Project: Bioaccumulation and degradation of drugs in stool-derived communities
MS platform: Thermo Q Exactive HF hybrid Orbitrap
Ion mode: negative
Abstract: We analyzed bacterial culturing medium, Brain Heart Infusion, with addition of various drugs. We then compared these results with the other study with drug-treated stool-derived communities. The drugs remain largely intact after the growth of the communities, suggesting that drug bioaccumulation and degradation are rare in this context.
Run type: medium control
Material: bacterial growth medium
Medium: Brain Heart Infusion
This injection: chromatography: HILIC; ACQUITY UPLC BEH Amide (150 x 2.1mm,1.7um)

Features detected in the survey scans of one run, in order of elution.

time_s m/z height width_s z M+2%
85 224.056 4.3e6 8 1 -
87 68.995 1.6e6 3 - -
87 309.045 8.3e6 7 - -
87 167.034 2.5e6 10 1 -
88 112.985 1.6e7 2 - -
89 189.981 2.9e6 7 1 5
90 327.095 3.2e6 5 1 2
91 112.985 1.9e7 2 - -
91 68.995 2.0e6 13 - -
91 133.050 2.1e6 4 - -
92 269.151 3.4e6 9 1 2
92 112.985 1.9e7 3 - -
92 89.024 4.0e6 9 - -
94 133.050 2.8e6 3 - -
94 216.088 2.9e6 6 1 -
95 112.985 1.8e7 3 - -
96 87.008 3.7e6 3 1 2
97 119.034 7.2e6 2 - -
99 119.034 2.6e7 3 1 1
99 133.050 5.7e6 7 1 -
100 129.019 4.6e6 3 1 -
100 112.985 2.3e7 9 - -
100 167.056 5.2e6 3 1 -
101 61.987 1.6e6 6 - -
101 225.044 3.1e6 3 1 5
102 257.042 1.6e6 4 - -
103 135.030 4.2e6 3 1 -
103 150.055 4.5e6 6 1 -
103 189.981 3.9e6 3 1 5
103 240.051 1.8e6 5 1 -
104 389.099 7.2e7 5 1 3
104 308.039 8.5e6 4 1 -
104 291.084 6.8e6 3 1 2
104 245.078 4.7e6 3 1 -
104 293.034 2.3e6 4 1 -
104 250.072 3.1e6 4 1 -
104 194.041 1.5e6 3 - -
105 440.131 3.2e6 4 1 5
105 243.135 3.9e6 4 1 -
106 112.051 3.8e7 2 1 -
106 194.045 2.0e8 5 1 -
106 232.028 1.0e7 3 1 5
106 133.050 4.7e6 6 1 -
106 141.019 3.6e6 3 1 -
106 93.034 3.0e6 3 1 -
106 147.066 1.9e6 3 1 16
107 100.003 4.9e6 2 1 -
107 279.099 3.8e6 3 1 3
109 263.009 2.4e6 3 1 4
109 241.119 2.8e6 4 1 -
110 165.076 2.9e6 4 1 -
112 182.996 2.8e6 3 1 5
113 183.052 7.6e6 3 1 -
113 297.045 1.6e6 2 - -
114 161.045 1.1e7 6 1 1
114 164.057 5.9e6 2 1 -
115 367.104 5.1e6 7 1 3
115 377.097 2.6e6 3 1 -
115 197.068 2.6e7 3 1 1
116 263.104 7.5e7 3 1 1
116 461.179 8.7e6 3 1 4
116 527.215 6.9e6 3 1 5
116 151.025 6.1e6 3 1 -
116 145.061 2.5e6 3 1 -
116 311.061 2.0e6 3 1 -
116 157.036 1.4e7 2 1 1
116 421.148 2.8e6 2 1 -
117 180.033 2.2e6 2 1 -
117 112.985 1.7e7 10 - -
117 91.003 4.4e6 26 - -
117 133.050 1.7e6 6 - -
118 68.995 1.6e6 7 - -
118 329.161 4.1e6 3 1 2
118 465.250 1.8e6 3 1 5
119 209.066 2.2e6 3 1 -
119 89.024 2.0e6 5 - -
120 112.985 1.9e7 2 - -
120 293.049 6.9e6 9 1 -
120 255.072 4.8e6 3 1 2
120 110.024 1.1e7 2 1 -
120 179.056 4.3e6 8 1 -
120 75.008 3.6e6 9 1 -
120 98.035 2.8e6 2 - -
120 261.088 2.0e6 3 1 -
121 94.980 2.4e6 2 - -
121 181.036 5.9e7 2 1 1
121 363.081 2.1e7 2 1 2
121 295.030 6.6e6 2 1 1
121 89.024 1.9e6 6 1 -
123 215.033 4.2e6 8 - -
123 180.052 3.7e6 2 1 -
124 112.985 1.6e7 9 - -
124 146.938 1.6e6 18 - -
127 75.008 2.8e6 5 - -
127 188.035 7.5e6 2 1 -
127 146.938 1.8e6 3 1 -
128 181.036 8.1e6 3 1 -
129 146.938 1.8e6 3 1 -
129 190.928 2.9e6 17 1 3
130 68.995 1.6e6 6 - -
132 187.861 3.5e6 2 - -
132 189.858 2.2e6 2 - -
132 205.839 1.8e6 2 - -
132 207.836 1.6e6 2 - -
133 255.822 1.1e7 2 - -
133 257.819 1.0e7 2 - -
133 166.017 5.5e6 2 1 4
133 160.878 2.5e6 2 - -
133 162.876 2.3e6 3 - -
133 158.846 9.0e6 2 - -
133 313.093 4.6e6 2 1 -
133 283.082 3.5e6 2 1 -
133 185.031 3.1e6 3 - -
133 204.030 2.5e6 3 1 -
133 160.805 2.2e6 5 - -
133 162.801 1.8e6 5 - -
134 183.015 1.1e7 2 1 -
134 350.088 8.4e6 2 1 2
134 187.037 1.8e6 2 - -
135 80.974 2.8e6 3 - -
136 124.991 1.4e7 1 1 12
136 203.997 4.8e6 2 1 -
136 228.037 4.2e6 2 1 -
136 161.842 3.9e6 5 - -
136 128.035 1.7e6 4 - -
136 68.995 1.6e6 5 - -
137 160.842 1.6e8 5 - -
137 162.838 1.5e8 5 1 33
137 182.031 4.0e7 2 1 -
137 197.808 4.0e7 2 1 48
137 195.811 3.3e7 2 - -
137 257.819 1.5e7 2 - -
137 112.985 1.5e7 3 - -
137 255.822 1.4e7 2 - -
137 158.846 9.7e6 3 - -
137 166.832 5.4e6 5 - -
137 201.802 4.1e6 2 - -
137 354.036 3.8e6 1 - -
137 343.140 2.9e6 2 1 -
137 139.025 2.4e6 2 - -
137 345.156 2.1e6 2 1 -
137 193.815 1.9e6 2 - -
137 259.816 4.6e6 2 - -
137 108.901 2.0e6 2 - -
137 110.898 1.6e6 2 - -
137 269.055 1.6e6 2 - -
138 233.078 5.2e6 2 - -
139 128.959 4.7e7 2 1 10
139 212.921 2.7e6 3 1 14
139 128.959 6.2e7 3 1 7
139 296.882 6.2e6 3 1 21
139 380.844 3.7e6 3 1 28
139 464.805 1.7e6 3 1 36
141 243.062 3.0e6 3 1 -
141 112.985 7.3e6 1 - -
142 151.061 3.6e6 4 1 1
142 197.066 1.8e6 3 1 1
143 182.032 2.0e6 4 1 -
144 189.040 1.1e7 3 1 1
144 133.050 6.7e6 1 - -
144 119.034 6.3e6 2 - -
144 334.076 1.5e6 3 1 -
145 112.985 1.5e7 5 - -
145 274.003 2.8e6 2 1 4
145 187.941 2.0e6 3 - -
145 68.995 1.7e6 8 - -
145 258.075 1.6e6 2 1 34
146 133.050 2.3e7 3 1 1
146 231.932 1.1e7 3 - -
146 332.021 2.5e6 3 1 -
146 215.973 1.9e6 3 - -
147 119.034 3.4e7 3 1 -
147 116.928 6.2e6 3 - -
147 318.005 5.5e6 3 1 3
147 144.923 4.7e6 2 1 1
147 134.894 2.4e6 3 - -
147 115.920 7.8e6 3 - -
147 100.933 7.5e6 5 - -
147 160.061 4.2e6 3 1 -
148 155.009 2.6e6 2 1 -
148 111.019 1.7e6 2 1 -
148 119.034 4.3e7 2 1 1
148 303.989 7.4e6 3 1 2
148 201.957 3.1e6 4 - -
148 215.104 2.0e6 2 1 -
148 182.045 4.4e6 2 1 -
149 115.920 5.6e6 3 - -
150 209.057 4.6e6 2 1 -
150 116.928 5.9e6 3 - -
150 303.072 1.9e6 2 - -
150 215.033 1.9e6 2 - -
152 316.948 7.3e6 4 1 2
152 384.936 5.5e6 3 1 2
152 452.923 4.9e6 3 1 3
152 520.910 3.8e6 3 1 3
152 588.898 3.4e6 3 1 4
152 656.886 2.4e6 3 1 4
152 112.985 6.7e7 2 1 1
152 248.960 7.4e6 4 1 2
152 724.874 2.1e6 3 1 -
